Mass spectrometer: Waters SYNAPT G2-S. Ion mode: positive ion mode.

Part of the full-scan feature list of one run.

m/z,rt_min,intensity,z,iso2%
439.3560,0.16,5.1e3,-,-
673.3777,0.16,4.3e3,-,-
580.5377,0.21,3.9e3,-,-
517.3687,0.21,3.7e3,-,-
511.3394,0.23,9.0e3,-,-
342.3092,0.23,3.3e3,-,-
539.3469,0.24,6.1e3,-,-
340.1708,0.24,3.8e3,-,-
331.2168,0.24,3.8e3,-,-
537.3950,0.26,1.6e5,1,11
515.4127,0.26,7.0e4,-,-
365.2661,0.26,1.4e4,-,-
663.4549,0.26,1.1e4,1,-
555.3688,0.26,1.0e4,-,-
517.4187,0.26,8.6e3,-,-
685.4345,0.28,5.9e3,-,-
401.1451,0.28,5.7e3,-,-
258.1128,0.29,3.4e4,-,-
333.1502,0.29,5.4e3,-,-
614.0582,0.33,8.9e3,-,-
296.1323,0.33,5.4e3,-,-
141.9595,0.33,5.2e3,-,-
258.6223,0.36,3.5e4,-,-
615.3378,0.36,1.7e4,1,58
193.1342,0.36,1.1e4,-,-
612.0448,0.36,7.6e3,-,-
548.6129,0.36,7.0e3,-,-
375.2181,0.36,6.9e3,-,-
626.5711,0.36,6.8e3,-,-
569.0869,0.38,1.6e6,1,40
358.0125,0.38,1.4e6,1,11
615.0926,0.38,3.0e5,1,23
413.5877,0.38,2.5e5,2,-
285.0477,0.38,1.5e5,2,-
503.9429,0.38,1.3e5,1,19
314.0086,0.38,1.3e5,1,33
246.8631,0.38,1.2e5,1,12
124.0399,0.38,1.1e5,1,-
567.0914,0.38,8.1e4,1,-
393.1363,0.38,8.0e4,1,9
